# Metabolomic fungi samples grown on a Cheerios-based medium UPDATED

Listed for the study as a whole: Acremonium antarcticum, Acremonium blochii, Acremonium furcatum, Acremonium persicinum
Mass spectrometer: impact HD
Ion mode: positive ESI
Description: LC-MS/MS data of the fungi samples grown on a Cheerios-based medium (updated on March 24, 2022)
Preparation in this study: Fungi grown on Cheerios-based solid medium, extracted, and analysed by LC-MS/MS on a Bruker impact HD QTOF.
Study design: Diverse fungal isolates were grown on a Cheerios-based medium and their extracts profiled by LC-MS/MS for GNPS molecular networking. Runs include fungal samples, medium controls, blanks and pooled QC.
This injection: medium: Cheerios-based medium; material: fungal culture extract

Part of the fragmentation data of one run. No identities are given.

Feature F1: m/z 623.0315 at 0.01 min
mz=540.0059 int=1000 / mz=623.0308 int=940 / mz=558.0168 int=328 / mz=477.9897 int=295 / mz=475.9928 int=181 / mz=393.9692 int=179 / mz=413.9774 int=153 / mz=455.9857 int=139 / mz=415.9703 int=121 / mz=541.0081 int=110.

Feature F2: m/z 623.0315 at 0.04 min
mz=623.0319 int=1000 / mz=540.0063 int=887 / mz=477.9887 int=297 / mz=558.0167 int=270 / mz=475.9943 int=219 / mz=393.9708 int=176 / mz=455.9870 int=127 / mz=413.9762 int=103 / mz=331.9544 int=102 / mz=415.9716 int=80.

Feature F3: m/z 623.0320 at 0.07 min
mz=623.0317 int=1000 / mz=540.0060 int=813 / mz=477.9889 int=317 / mz=558.0154 int=242 / mz=455.9875 int=163 / mz=475.9934 int=158 / mz=393.9705 int=152 / mz=413.9760 int=108 / mz=415.9711 int=107 / mz=541.0068 int=88.

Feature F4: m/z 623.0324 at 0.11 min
mz=623.0321 int=1000 / mz=540.0063 int=976 / mz=558.0172 int=349 / mz=477.9883 int=278 / mz=455.9892 int=189 / mz=393.9716 int=173 / mz=475.9937 int=172 / mz=415.9743 int=115 / mz=541.0085 int=105 / mz=413.9738 int=91.

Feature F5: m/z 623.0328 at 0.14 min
mz=623.0327 int=1000 / mz=540.0051 int=924 / mz=477.9885 int=334 / mz=558.0168 int=310 / mz=475.9914 int=177 / mz=393.9712 int=173 / mz=455.9849 int=150 / mz=415.9724 int=138 / mz=413.9780 int=110 / mz=541.0084 int=98.

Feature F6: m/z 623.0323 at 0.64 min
mz=623.0327 int=1000 / mz=540.0061 int=843 / mz=558.0156 int=303 / mz=477.9899 int=295 / mz=475.9928 int=183 / mz=393.9688 int=172 / mz=455.9877 int=171 / mz=415.9721 int=151 / mz=413.9771 int=118 / mz=541.0067 int=113.

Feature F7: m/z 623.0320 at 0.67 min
mz=623.0305 int=1000 / mz=540.0060 int=893 / mz=477.9900 int=326 / mz=558.0190 int=240 / mz=475.9943 int=194 / mz=393.9710 int=180 / mz=455.9883 int=160 / mz=413.9782 int=131 / mz=541.0109 int=127 / mz=415.9739 int=102.

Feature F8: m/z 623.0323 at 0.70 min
mz=623.0332 int=1000 / mz=540.0062 int=869 / mz=477.9895 int=334 / mz=558.0160 int=276 / mz=455.9872 int=183 / mz=475.9925 int=165 / mz=393.9701 int=150 / mz=415.9725 int=120 / mz=413.9774 int=111 / mz=331.9564 int=94.

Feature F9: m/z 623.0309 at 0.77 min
mz=623.0319 int=1000 / mz=540.0058 int=895 / mz=477.9879 int=305 / mz=558.0170 int=263 / mz=393.9705 int=208 / mz=475.9921 int=178 / mz=455.9846 int=153 / mz=413.9760 int=126 / mz=541.0111 int=109 / mz=415.9722 int=90.

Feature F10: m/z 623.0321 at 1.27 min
mz=623.0326 int=1000 / mz=540.0051 int=860 / mz=477.9886 int=304 / mz=558.0170 int=299 / mz=393.9707 int=197 / mz=475.9937 int=189 / mz=455.9893 int=145 / mz=541.0090 int=130 / mz=413.9756 int=129 / mz=415.9707 int=104.

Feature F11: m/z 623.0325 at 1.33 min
mz=623.0311 int=1000 / mz=540.0055 int=909 / mz=477.9883 int=363 / mz=558.0162 int=306 / mz=393.9712 int=242 / mz=475.9907 int=175 / mz=413.9768 int=131 / mz=415.9719 int=119 / mz=455.9884 int=119 / mz=331.9521 int=89.

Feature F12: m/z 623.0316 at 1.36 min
mz=623.0330 int=1000 / mz=540.0059 int=808 / mz=477.9895 int=301 / mz=558.0165 int=232 / mz=475.9925 int=171 / mz=393.9702 int=161 / mz=455.9865 int=130 / mz=413.9754 int=110 / mz=541.0060 int=109 / mz=415.9740 int=83.

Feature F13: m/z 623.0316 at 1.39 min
mz=623.0327 int=1000 / mz=540.0050 int=808 / mz=477.9888 int=299 / mz=558.0155 int=262 / mz=393.9699 int=211 / mz=475.9934 int=190 / mz=455.9857 int=164 / mz=415.9725 int=111 / mz=413.9761 int=105 / mz=331.9536 int=104.

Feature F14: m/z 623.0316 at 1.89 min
mz=623.0321 int=1000 / mz=540.0055 int=959 / mz=477.9887 int=369 / mz=558.0158 int=292 / mz=475.9951 int=235 / mz=393.9713 int=188 / mz=455.9867 int=181 / mz=415.9726 int=102 / mz=541.0101 int=97 / mz=413.9787 int=84.

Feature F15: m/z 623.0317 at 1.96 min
mz=623.0322 int=1000 / mz=540.0052 int=829 / mz=477.9891 int=328 / mz=558.0151 int=291 / mz=455.9872 int=182 / mz=475.9931 int=167 / mz=393.9695 int=164 / mz=415.9709 int=117 / mz=413.9763 int=112 / mz=541.0076 int=96.

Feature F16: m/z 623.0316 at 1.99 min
mz=623.0312 int=1000 / mz=540.0053 int=932 / mz=477.9882 int=386 / mz=558.0174 int=255 / mz=475.9957 int=194 / mz=393.9717 int=176 / mz=455.9863 int=155 / mz=413.9763 int=141 / mz=331.9539 int=117 / mz=415.9738 int=102.

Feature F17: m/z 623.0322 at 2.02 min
mz=623.0321 int=1000 / mz=540.0060 int=787 / mz=477.9887 int=373 / mz=558.0160 int=262 / mz=475.9916 int=202 / mz=393.9709 int=169 / mz=455.9856 int=146 / mz=413.9735 int=138 / mz=415.9702 int=100 / mz=331.9550 int=82.

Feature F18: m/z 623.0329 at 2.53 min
mz=623.0317 int=1000 / mz=540.0059 int=761 / mz=477.9882 int=303 / mz=558.0150 int=293 / mz=393.9692 int=190 / mz=475.9917 int=162 / mz=455.9882 int=132 / mz=413.9752 int=99 / mz=541.0083 int=87 / mz=415.9737 int=85.

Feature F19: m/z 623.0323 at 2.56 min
mz=623.0325 int=1000 / mz=540.0059 int=794 / mz=477.9895 int=294 / mz=558.0164 int=282 / mz=475.9926 int=188 / mz=455.9853 int=160 / mz=393.9725 int=154 / mz=413.9771 int=117 / mz=415.9730 int=107 / mz=541.0117 int=102.

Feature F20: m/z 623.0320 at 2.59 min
mz=623.0324 int=1000 / mz=540.0058 int=746 / mz=477.9911 int=270 / mz=558.0153 int=237 / mz=393.9706 int=150 / mz=475.9939 int=132 / mz=455.9883 int=121 / mz=413.9774 int=118 / mz=541.0081 int=94 / mz=415.9735 int=83.

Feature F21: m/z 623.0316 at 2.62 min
mz=623.0320 int=1000 / mz=540.0053 int=774 / mz=477.9897 int=273 / mz=558.0174 int=217 / mz=475.9918 int=193 / mz=413.9756 int=160 / mz=393.9699 int=125 / mz=541.0093 int=121 / mz=455.9878 int=112 / mz=415.9734 int=111.

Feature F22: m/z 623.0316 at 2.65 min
mz=623.0321 int=1000 / mz=540.0056 int=831 / mz=477.9870 int=331 / mz=558.0143 int=282 / mz=393.9707 int=178 / mz=475.9947 int=176 / mz=455.9867 int=168 / mz=331.9536 int=119 / mz=541.0095 int=103 / mz=413.9789 int=103.

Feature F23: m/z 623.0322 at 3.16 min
mz=623.0330 int=1000 / mz=540.0041 int=810 / mz=477.9885 int=295 / mz=558.0168 int=261 / mz=475.9935 int=170 / mz=393.9694 int=162 / mz=455.9904 int=154 / mz=413.9773 int=152 / mz=541.0070 int=120 / mz=415.9670 int=89.

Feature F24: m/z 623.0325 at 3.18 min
mz=623.0312 int=1000 / mz=540.0060 int=822 / mz=477.9886 int=310 / mz=558.0153 int=270 / mz=475.9912 int=200 / mz=393.9694 int=174 / mz=455.9886 int=150 / mz=541.0089 int=105 / mz=413.9753 int=100 / mz=331.9549 int=85.

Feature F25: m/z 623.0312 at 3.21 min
mz=623.0316 int=1000 / mz=540.0057 int=743 / mz=477.9881 int=295 / mz=558.0179 int=209 / mz=393.9698 int=149 / mz=413.9768 int=141 / mz=455.9860 int=133 / mz=475.9970 int=115 / mz=415.9736 int=89 / mz=331.9549 int=86.

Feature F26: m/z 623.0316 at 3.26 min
mz=623.0321 int=1000 / mz=540.0057 int=947 / mz=477.9887 int=353 / mz=558.0170 int=318 / mz=475.9919 int=173 / mz=393.9685 int=170 / mz=455.9872 int=148 / mz=541.0092 int=130 / mz=413.9777 int=108 / mz=415.9717 int=100.

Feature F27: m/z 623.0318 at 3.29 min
mz=623.0319 int=1000 / mz=540.0048 int=918 / mz=558.0163 int=295 / mz=477.9904 int=288 / mz=475.9955 int=174 / mz=393.9687 int=161 / mz=455.9869 int=154 / mz=413.9791 int=104 / mz=331.9527 int=99 / mz=541.0078 int=95.

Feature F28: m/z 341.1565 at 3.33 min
mz=111.0439 int=1000 / mz=83.0490 int=161 / mz=93.0330 int=118 / mz=123.0803 int=82 / mz=209.0788 int=77 / mz=105.0331 int=71 / mz=121.0633 int=65 / mz=193.0862 int=54 / mz=135.0779 int=53 / mz=97.0653 int=51.

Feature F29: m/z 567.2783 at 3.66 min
mz=567.2772 int=1000 / mz=311.1429 int=101 / mz=209.0801 int=100 / mz=537.2664 int=93 / mz=184.0728 int=87 / mz=123.0409 int=84 / mz=295.1525 int=84 / mz=251.1233 int=82 / mz=283.1165 int=76 / mz=539.2775 int=75.

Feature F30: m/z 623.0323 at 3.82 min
mz=623.0320 int=1000 / mz=540.0063 int=887 / mz=477.9895 int=310 / mz=558.0176 int=251 / mz=455.9858 int=166 / mz=393.9727 int=160 / mz=475.9956 int=145 / mz=541.0075 int=132 / mz=331.9531 int=94 / mz=415.9727 int=85.

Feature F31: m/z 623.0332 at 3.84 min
mz=623.0336 int=1000 / mz=540.0056 int=763 / mz=477.9898 int=272 / mz=558.0162 int=243 / mz=475.9926 int=170 / mz=393.9721 int=136 / mz=455.9856 int=121 / mz=415.9694 int=104 / mz=541.0060 int=88 / mz=413.9758 int=82.

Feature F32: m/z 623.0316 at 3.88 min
mz=623.0328 int=1000 / mz=540.0057 int=835 / mz=477.9878 int=361 / mz=558.0168 int=262 / mz=393.9718 int=204 / mz=475.9933 int=143 / mz=455.9868 int=125 / mz=413.9792 int=114 / mz=541.0089 int=102 / mz=331.9527 int=86.

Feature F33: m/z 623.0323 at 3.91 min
mz=623.0333 int=1000 / mz=540.0051 int=949 / mz=477.9888 int=345 / mz=558.0167 int=217 / mz=455.9874 int=201 / mz=475.9936 int=167 / mz=393.9694 int=164 / mz=413.9771 int=119 / mz=415.9723 int=115 / mz=541.0054 int=103.

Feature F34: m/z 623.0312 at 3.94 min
mz=623.0326 int=1000 / mz=540.0065 int=726 / mz=477.9892 int=268 / mz=558.0156 int=261 / mz=475.9927 int=210 / mz=455.9893 int=141 / mz=393.9711 int=137 / mz=413.9754 int=137 / mz=415.9714 int=117 / mz=351.9601 int=103.

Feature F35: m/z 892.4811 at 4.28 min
mz=258.1487 int=1000 / mz=445.2466 int=281 / mz=284.1601 int=276 / mz=635.3423 int=232 / mz=377.2084 int=215 / mz=259.1528 int=170 / mz=349.2101 int=135 / mz=636.3422 int=95 / mz=516.2786 int=81 / mz=134.0950 int=80.

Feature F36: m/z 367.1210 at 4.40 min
mz=263.0732 int=1000 / mz=246.1254 int=874 / mz=231.1003 int=449 / mz=161.0956 int=341 / mz=245.1172 int=338 / mz=278.0975 int=303 / mz=203.1050 int=265 / mz=264.0760 int=137 / mz=123.0417 int=104 / mz=121.0619 int=103.

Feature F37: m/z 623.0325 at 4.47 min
mz=623.0316 int=1000 / mz=540.0070 int=770 / mz=558.0157 int=291 / mz=477.9892 int=279 / mz=475.9956 int=190 / mz=455.9879 int=175 / mz=393.9680 int=162 / mz=541.0101 int=122 / mz=415.9725 int=116 / mz=413.9782 int=93.

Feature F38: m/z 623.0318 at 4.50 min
mz=623.0330 int=1000 / mz=540.0058 int=863 / mz=477.9922 int=286 / mz=558.0180 int=245 / mz=455.9877 int=182 / mz=331.9525 int=146 / mz=393.9707 int=142 / mz=475.9912 int=142 / mz=541.0085 int=112 / mz=413.9773 int=102.

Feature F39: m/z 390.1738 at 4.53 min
mz=144.0472 int=1000 / mz=142.0309 int=210 / mz=390.1736 int=195 / mz=126.0371 int=174 / mz=247.1332 int=155 / mz=232.1082 int=128 / mz=215.1062 int=117 / mz=149.0230 int=102 / mz=205.1222 int=86 / mz=113.0274 int=63.

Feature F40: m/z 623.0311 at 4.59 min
mz=623.0321 int=1000 / mz=540.0061 int=954 / mz=477.9882 int=359 / mz=558.0164 int=318 / mz=475.9928 int=201 / mz=393.9704 int=168 / mz=455.9874 int=140 / mz=415.9739 int=135 / mz=331.9510 int=108 / mz=541.0072 int=104.

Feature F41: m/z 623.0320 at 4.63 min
mz=623.0312 int=1000 / mz=540.0056 int=821 / mz=558.0193 int=352 / mz=477.9901 int=255 / mz=455.9870 int=195 / mz=475.9932 int=166 / mz=393.9735 int=165 / mz=541.0073 int=142 / mz=415.9710 int=109 / mz=413.9749 int=99.

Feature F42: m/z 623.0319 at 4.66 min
mz=623.0313 int=1000 / mz=540.0054 int=810 / mz=558.0165 int=265 / mz=477.9908 int=260 / mz=393.9682 int=178 / mz=475.9930 int=169 / mz=455.9885 int=130 / mz=413.9743 int=113 / mz=415.9700 int=108 / mz=541.0100 int=105.

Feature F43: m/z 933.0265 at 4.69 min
mz=334.1754 int=1000 / mz=493.2772 int=809 / mz=311.1702 int=610 / mz=541.2769 int=470 / mz=654.3627 int=340 / mz=822.4543 int=333 / mz=335.1792 int=232 / mz=494.2803 int=222 / mz=408.2236 int=198 / mz=823.4545 int=183.

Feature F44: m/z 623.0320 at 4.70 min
mz=623.0327 int=1000 / mz=540.0059 int=917 / mz=477.9894 int=386 / mz=558.0158 int=298 / mz=455.9880 int=166 / mz=393.9698 int=158 / mz=475.9921 int=155 / mz=415.9735 int=148 / mz=413.9743 int=145 / mz=541.0078 int=133.

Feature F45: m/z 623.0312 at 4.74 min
mz=623.0312 int=1000 / mz=540.0053 int=774 / mz=477.9890 int=298 / mz=558.0167 int=286 / mz=475.9931 int=168 / mz=455.9875 int=155 / mz=393.9727 int=152 / mz=541.0070 int=123 / mz=415.9704 int=108 / mz=351.9583 int=100.

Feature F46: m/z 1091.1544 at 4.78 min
mz=381.2133 int=1000 / mz=993.5795 int=416 / mz=296.1597 int=411 / mz=994.5850 int=271 / mz=254.1497 int=268 / mz=837.4916 int=263 / mz=382.2167 int=236 / mz=457.2842 int=209 / mz=738.4207 int=172 / mz=908.5236 int=143.

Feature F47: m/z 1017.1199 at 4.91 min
mz=381.2132 int=1000 / mz=254.1492 int=286 / mz=296.1595 int=268 / mz=382.2163 int=182 / mz=979.5615 int=176 / mz=980.5685 int=144 / mz=823.4699 int=142 / mz=443.2640 int=138 / mz=738.4200 int=100 / mz=599.3510 int=98.

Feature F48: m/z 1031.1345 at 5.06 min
mz=381.2137 int=1000 / mz=296.1619 int=381 / mz=993.5774 int=348 / mz=254.1511 int=269 / mz=457.2838 int=249 / mz=837.4865 int=213 / mz=382.2206 int=160 / mz=908.5198 int=156 / mz=613.3694 int=146 / mz=865.5536 int=144.

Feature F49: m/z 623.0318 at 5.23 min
mz=623.0310 int=1000 / mz=540.0051 int=811 / mz=477.9882 int=338 / mz=558.0174 int=229 / mz=393.9699 int=214 / mz=455.9881 int=163 / mz=475.9973 int=116 / mz=541.0093 int=99 / mz=415.9682 int=90 / mz=331.9520 int=77.

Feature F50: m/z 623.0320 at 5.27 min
mz=623.0312 int=1000 / mz=540.0043 int=916 / mz=558.0186 int=300 / mz=477.9886 int=243 / mz=393.9699 int=217 / mz=475.9940 int=201 / mz=455.9893 int=158 / mz=415.9755 int=149 / mz=413.9809 int=95 / mz=331.9519 int=95.

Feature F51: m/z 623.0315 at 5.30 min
mz=623.0326 int=1000 / mz=540.0054 int=795 / mz=477.9866 int=251 / mz=393.9703 int=227 / mz=558.0153 int=212 / mz=455.9911 int=143 / mz=415.9753 int=128 / mz=475.9933 int=115 / mz=541.0058 int=102 / mz=331.9502 int=91.

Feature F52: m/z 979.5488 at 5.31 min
mz=334.1752 int=1000 / mz=445.2434 int=758 / mz=346.1755 int=432 / mz=360.1923 int=395 / mz=542.2972 int=333 / mz=638.3865 int=326 / mz=446.2480 int=214 / mz=516.2832 int=199 / mz=335.1799 int=183 / mz=199.1071 int=173.

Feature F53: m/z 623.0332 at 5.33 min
mz=623.0333 int=1000 / mz=540.0063 int=967 / mz=558.0158 int=324 / mz=477.9884 int=322 / mz=475.9916 int=171 / mz=393.9698 int=136 / mz=415.9669 int=117 / mz=413.9782 int=111 / mz=541.0085 int=110 / mz=455.9865 int=98.

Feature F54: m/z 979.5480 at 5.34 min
mz=445.2434 int=1000 / mz=334.1768 int=972 / mz=360.1932 int=581 / mz=346.1771 int=484 / mz=638.3901 int=458 / mz=542.3013 int=323 / mz=446.2518 int=284 / mz=199.1087 int=268 / mz=335.1807 int=217 / mz=397.2466 int=211.

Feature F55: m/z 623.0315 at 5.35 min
mz=623.0312 int=1000 / mz=540.0062 int=819 / mz=558.0164 int=311 / mz=477.9885 int=303 / mz=475.9924 int=183 / mz=455.9840 int=152 / mz=393.9701 int=137 / mz=541.0128 int=119 / mz=415.9724 int=118 / mz=413.9738 int=102.

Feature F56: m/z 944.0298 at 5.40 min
mz=277.1544 int=1000 / mz=445.2461 int=618 / mz=346.1764 int=397 / mz=360.1919 int=270 / mz=624.3729 int=264 / mz=199.1076 int=177 / mz=542.2968 int=173 / mz=841.4772 int=169 / mz=446.2448 int=149 / mz=278.1600 int=143.

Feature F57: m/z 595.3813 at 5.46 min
mz=595.3826 int=1000 / mz=181.0822 int=168 / mz=193.0822 int=138 / mz=97.0648 int=134 / mz=195.1020 int=123 / mz=123.0800 int=106 / mz=123.0441 int=96 / mz=179.0684 int=91 / mz=209.0770 int=83 / mz=593.3129 int=82.

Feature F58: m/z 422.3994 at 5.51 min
mz=340.3221 int=1000 / mz=283.2623 int=487 / mz=102.0906 int=216 / mz=341.3263 int=134 / mz=123.0792 int=114 / mz=284.2644 int=106 / mz=123.0422 int=94 / mz=97.0632 int=93 / mz=420.3203 int=77 / mz=109.1005 int=76.

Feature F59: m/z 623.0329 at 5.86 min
mz=623.0331 int=1000 / mz=540.0055 int=847 / mz=477.9884 int=288 / mz=558.0179 int=241 / mz=475.9953 int=235 / mz=393.9732 int=162 / mz=455.9868 int=105 / mz=415.9724 int=103 / mz=541.0073 int=97 / mz=209.0788 int=93.

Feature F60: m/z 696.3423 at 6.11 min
mz=581.2428 int=1000 / mz=659.2894 int=683 / mz=637.3066 int=581 / mz=582.2441 int=297 / mz=525.1785 int=254 / mz=638.3115 int=221 / mz=393.0863 int=163 / mz=181.0849 int=151 / mz=123.0402 int=140 / mz=209.0760 int=140.

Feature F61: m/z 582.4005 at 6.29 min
mz=232.1326 int=1000 / mz=276.1223 int=875 / mz=230.1171 int=788 / mz=322.1279 int=610 / mz=304.1181 int=395 / mz=294.1331 int=296 / mz=204.1378 int=265 / mz=169.0495 int=222 / mz=248.1276 int=198 / mz=258.1122 int=198.

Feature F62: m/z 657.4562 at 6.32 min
mz=657.4546 int=1000 / mz=255.1206 int=237 / mz=209.0789 int=221 / mz=123.0417 int=204 / mz=341.1553 int=198 / mz=237.1111 int=180 / mz=329.1564 int=166 / mz=137.0573 int=162 / mz=313.1588 int=138 / mz=295.1499 int=129.

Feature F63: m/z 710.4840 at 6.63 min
mz=376.1388 int=1000 / mz=330.1324 int=877 / mz=302.1386 int=700 / mz=284.1277 int=680 / mz=348.1443 int=624 / mz=386.1977 int=411 / mz=286.1423 int=405 / mz=404.2076 int=321 / mz=394.1504 int=317 / mz=358.1283 int=262.

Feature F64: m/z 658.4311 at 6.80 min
mz=658.4283 int=1000 / mz=123.0416 int=230 / mz=598.4086 int=203 / mz=329.1584 int=169 / mz=209.0771 int=161 / mz=292.1549 int=146 / mz=195.0980 int=127 / mz=181.0823 int=126 / mz=341.1561 int=120 / mz=486.2879 int=109.

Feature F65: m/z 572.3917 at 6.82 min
mz=572.3932 int=1000 / mz=266.1381 int=245 / mz=460.2652 int=223 / mz=248.1274 int=213 / mz=512.3716 int=185 / mz=400.2469 int=177 / mz=202.1219 int=163 / mz=123.0409 int=94 / mz=181.0837 int=83 / mz=401.2507 int=83.

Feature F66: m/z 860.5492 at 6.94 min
mz=860.5496 int=1000 / mz=858.5320 int=113 / mz=804.4880 int=26 / mz=195.0991 int=10 / mz=805.4882 int=10 / mz=137.0576 int=8 / mz=267.1199 int=7 / mz=253.1054 int=7 / mz=123.0408 int=7 / mz=255.1197 int=6.

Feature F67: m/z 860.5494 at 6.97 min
mz=860.5500 int=1000 / mz=858.5344 int=544 / mz=415.1758 int=186 / mz=471.2398 int=171 / mz=527.2996 int=157 / mz=416.1818 int=52 / mz=581.2379 int=48 / mz=804.4922 int=43 / mz=528.3048 int=41 / mz=731.4146 int=38.

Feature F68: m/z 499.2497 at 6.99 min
mz=181.0832 int=1000 / mz=123.0401 int=958 / mz=195.1000 int=660 / mz=197.0789 int=586 / mz=255.1224 int=552 / mz=179.1039 int=502 / mz=123.0801 int=483 / mz=137.0595 int=462 / mz=122.0960 int=442 / mz=499.2498 int=421.

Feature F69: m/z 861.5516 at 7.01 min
mz=861.5534 int=1000 / mz=471.2384 int=335 / mz=415.1760 int=323 / mz=527.3031 int=244 / mz=181.0824 int=212 / mz=859.5513 int=189 / mz=858.5376 int=166 / mz=267.1167 int=149 / mz=137.0574 int=144 / mz=123.0402 int=141.

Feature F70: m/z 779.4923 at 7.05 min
mz=779.4914 int=1000 / mz=777.4761 int=181 / mz=123.0418 int=92 / mz=295.1162 int=85 / mz=255.1204 int=78 / mz=184.0728 int=77 / mz=137.0563 int=75 / mz=209.0801 int=68 / mz=195.0981 int=62 / mz=197.0778 int=57.

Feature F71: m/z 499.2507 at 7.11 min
mz=181.0817 int=1000 / mz=123.0396 int=966 / mz=267.1185 int=789 / mz=237.1087 int=752 / mz=255.1184 int=738 / mz=179.0674 int=729 / mz=195.0976 int=666 / mz=209.0778 int=561 / mz=137.0580 int=532 / mz=295.1504 int=521.

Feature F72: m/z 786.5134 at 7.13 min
mz=786.5122 int=1000 / mz=184.0725 int=178 / mz=726.4910 int=153 / mz=346.1634 int=123 / mz=727.4958 int=65 / mz=123.0407 int=53 / mz=300.1586 int=45 / mz=614.3656 int=44 / mz=364.1760 int=42 / mz=122.0971 int=40.

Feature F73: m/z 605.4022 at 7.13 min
mz=605.4055 int=1000 / mz=602.4398 int=664 / mz=603.4439 int=381 / mz=225.0756 int=312 / mz=490.3108 int=160 / mz=123.0406 int=152 / mz=545.3813 int=137 / mz=493.2764 int=133 / mz=209.0780 int=98 / mz=255.1202 int=88.

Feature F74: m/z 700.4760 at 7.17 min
mz=700.4757 int=1000 / mz=320.1492 int=198 / mz=640.4566 int=155 / mz=528.3293 int=99 / mz=588.3491 int=83 / mz=641.4606 int=79 / mz=255.1203 int=61 / mz=123.0416 int=59 / mz=321.1535 int=49 / mz=137.0565 int=47.

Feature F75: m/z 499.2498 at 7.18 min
mz=181.0507 int=1000 / mz=123.0412 int=890 / mz=181.0829 int=860 / mz=137.0565 int=675 / mz=255.1195 int=621 / mz=195.0980 int=494 / mz=237.1084 int=466 / mz=223.0914 int=454 / mz=109.0639 int=449 / mz=251.1246 int=438.

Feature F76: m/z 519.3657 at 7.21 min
mz=519.3657 int=1000 / mz=517.3735 int=381 / mz=407.2409 int=248 / mz=122.0956 int=99 / mz=517.4511 int=80 / mz=123.0417 int=71 / mz=181.0840 int=68 / mz=408.2390 int=63 / mz=255.1168 int=63 / mz=516.4432 int=54.

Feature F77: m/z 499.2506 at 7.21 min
mz=181.0487 int=1000 / mz=123.0411 int=605 / mz=181.0829 int=316 / mz=267.1198 int=298 / mz=195.0990 int=283 / mz=255.1207 int=254 / mz=109.0638 int=246 / mz=237.1094 int=224 / mz=153.0531 int=222 / mz=223.0936 int=222.

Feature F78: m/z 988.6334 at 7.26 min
mz=988.6323 int=1000 / mz=986.6194 int=135 / mz=123.0390 int=19 / mz=223.0971 int=18 / mz=197.0757 int=17 / mz=932.5643 int=13 / mz=385.1785 int=12 / mz=181.0811 int=11 / mz=267.1161 int=11 / mz=255.1227 int=10.

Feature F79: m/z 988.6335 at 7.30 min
mz=988.6341 int=1000 / mz=986.6180 int=508 / mz=123.0391 int=60 / mz=195.0989 int=58 / mz=137.0575 int=54 / mz=237.1098 int=50 / mz=253.1415 int=39 / mz=986.5131 int=36 / mz=251.1245 int=36 / mz=445.2046 int=33.

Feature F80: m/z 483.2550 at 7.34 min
mz=122.0952 int=1000 / mz=123.0404 int=933 / mz=209.0774 int=928 / mz=237.1093 int=707 / mz=181.0827 int=637 / mz=295.1517 int=608 / mz=223.0941 int=586 / mz=483.2499 int=561 / mz=251.1258 int=532 / mz=195.0982 int=479.

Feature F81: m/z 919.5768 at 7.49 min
mz=919.5759 int=1000 / mz=916.6105 int=89 / mz=917.6142 int=67 / mz=863.5146 int=35 / mz=123.0402 int=27 / mz=915.5989 int=27 / mz=313.2730 int=23 / mz=255.1217 int=22 / mz=209.0798 int=21 / mz=211.0934 int=20.

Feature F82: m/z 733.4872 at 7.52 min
mz=733.4863 int=1000 / mz=279.0854 int=233 / mz=730.5233 int=188 / mz=673.4634 int=124 / mz=297.0952 int=113 / mz=674.4630 int=88 / mz=731.5265 int=86 / mz=329.1562 int=68 / mz=239.0925 int=66 / mz=255.1193 int=64.

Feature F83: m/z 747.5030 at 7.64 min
mz=747.5034 int=1000 / mz=251.0915 int=292 / mz=744.5373 int=131 / mz=687.4775 int=95 / mz=745.5425 int=92 / mz=269.1024 int=88 / mz=123.0408 int=84 / mz=205.0846 int=72 / mz=635.3755 int=70 / mz=255.1210 int=68.

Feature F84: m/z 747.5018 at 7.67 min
mz=747.5016 int=1000 / mz=269.1016 int=260 / mz=744.5425 int=225 / mz=251.0910 int=210 / mz=687.4800 int=189 / mz=745.5422 int=160 / mz=123.0402 int=76 / mz=575.3560 int=63 / mz=688.4809 int=60 / mz=233.0804 int=56.

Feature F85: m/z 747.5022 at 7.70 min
mz=747.5010 int=1000 / mz=744.5367 int=363 / mz=269.1019 int=321 / mz=745.5429 int=290 / mz=251.0899 int=283 / mz=687.4827 int=205 / mz=123.0406 int=127 / mz=688.4780 int=115 / mz=385.1820 int=95 / mz=233.0799 int=95.

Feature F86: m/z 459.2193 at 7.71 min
mz=457.3496 int=1000 / mz=123.0411 int=198 / mz=255.1220 int=185 / mz=181.0827 int=149 / mz=269.1364 int=144 / mz=137.0569 int=134 / mz=122.0968 int=117 / mz=197.0783 int=112 / mz=195.0990 int=105 / mz=329.1600 int=97.

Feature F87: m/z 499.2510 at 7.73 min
mz=123.0406 int=1000 / mz=181.0827 int=644 / mz=255.1210 int=625 / mz=195.0988 int=480 / mz=295.1516 int=463 / mz=253.1058 int=421 / mz=237.1083 int=415 / mz=209.0767 int=403 / mz=179.0664 int=351 / mz=177.0883 int=339.

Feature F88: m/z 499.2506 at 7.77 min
mz=181.0837 int=1000 / mz=123.0414 int=833 / mz=255.1200 int=739 / mz=237.1084 int=628 / mz=122.0964 int=613 / mz=209.0764 int=573 / mz=251.1226 int=561 / mz=179.1030 int=531 / mz=193.0831 int=501 / mz=195.0988 int=464.

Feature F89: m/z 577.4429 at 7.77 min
mz=577.4442 int=1000 / mz=575.4139 int=324 / mz=295.1876 int=120 / mz=122.0950 int=51 / mz=123.0420 int=43 / mz=181.0840 int=35 / mz=197.0777 int=35 / mz=255.1201 int=35 / mz=269.1356 int=33 / mz=237.1484 int=26.

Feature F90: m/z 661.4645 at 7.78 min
mz=661.4639 int=1000 / mz=225.0751 int=309 / mz=601.4427 int=159 / mz=549.3400 int=113 / mz=658.5014 int=112 / mz=489.3180 int=89 / mz=659.5067 int=74 / mz=602.4469 int=66 / mz=207.0643 int=54 / mz=137.0560 int=41.

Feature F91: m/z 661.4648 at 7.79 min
mz=661.4647 int=1000 / mz=225.0750 int=345 / mz=601.4422 int=231 / mz=658.5021 int=149 / mz=549.3394 int=126 / mz=489.3163 int=111 / mz=659.5101 int=106 / mz=602.4499 int=74 / mz=207.0641 int=61 / mz=123.0406 int=55.

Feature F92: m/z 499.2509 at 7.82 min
mz=123.0395 int=1000 / mz=237.1091 int=539 / mz=181.0826 int=534 / mz=195.0993 int=468 / mz=193.0830 int=448 / mz=197.0772 int=421 / mz=295.1511 int=409 / mz=209.0776 int=389 / mz=309.1681 int=378 / mz=267.1193 int=344.

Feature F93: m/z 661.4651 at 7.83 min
mz=661.4647 int=1000 / mz=225.0740 int=403 / mz=658.5051 int=212 / mz=123.0403 int=182 / mz=197.0789 int=170 / mz=255.1189 int=167 / mz=549.3356 int=165 / mz=329.1577 int=157 / mz=659.5078 int=151 / mz=341.1557 int=136.

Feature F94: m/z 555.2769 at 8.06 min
mz=123.0411 int=1000 / mz=237.1079 int=596 / mz=122.0948 int=572 / mz=181.0815 int=537 / mz=209.0780 int=521 / mz=137.0579 int=508 / mz=195.0981 int=426 / mz=253.1045 int=419 / mz=251.1268 int=411 / mz=255.1217 int=387.

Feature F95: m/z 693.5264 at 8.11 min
mz=693.5280 int=1000 / mz=411.2718 int=43 / mz=329.1559 int=33 / mz=385.1830 int=31 / mz=123.0406 int=29 / mz=197.0777 int=25 / mz=137.0562 int=25 / mz=341.1552 int=24 / mz=255.1187 int=21 / mz=181.0834 int=19.

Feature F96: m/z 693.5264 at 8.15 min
mz=693.5266 int=1000 / mz=209.0765 int=119 / mz=329.1542 int=104 / mz=123.0409 int=102 / mz=255.1207 int=100 / mz=183.0621 int=73 / mz=323.1495 int=70 / mz=122.0961 int=65 / mz=385.1831 int=59 / mz=387.1983 int=57.

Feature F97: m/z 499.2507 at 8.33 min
mz=123.0407 int=1000 / mz=181.0815 int=617 / mz=255.1206 int=446 / mz=237.1097 int=436 / mz=253.1385 int=436 / mz=197.0781 int=407 / mz=195.0987 int=367 / mz=137.0552 int=357 / mz=295.1547 int=344 / mz=209.0755 int=325.

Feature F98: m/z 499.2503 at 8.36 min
mz=123.0408 int=1000 / mz=195.0967 int=482 / mz=181.0823 int=467 / mz=237.1100 int=455 / mz=255.1189 int=454 / mz=122.0950 int=418 / mz=137.0558 int=407 / mz=209.0772 int=389 / mz=369.1886 int=382 / mz=223.0912 int=380.

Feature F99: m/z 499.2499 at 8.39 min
mz=123.0398 int=1000 / mz=255.1185 int=657 / mz=237.1089 int=619 / mz=181.0817 int=562 / mz=137.0563 int=488 / mz=209.0771 int=435 / mz=497.2708 int=419 / mz=223.0940 int=402 / mz=121.0612 int=401 / mz=195.0975 int=370.

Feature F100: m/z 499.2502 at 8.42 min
mz=181.0824 int=1000 / mz=123.0405 int=925 / mz=237.1104 int=669 / mz=255.1192 int=627 / mz=223.0932 int=487 / mz=195.0982 int=486 / mz=137.0561 int=482 / mz=235.1306 int=471 / mz=193.0823 int=411 / mz=197.0806 int=390.
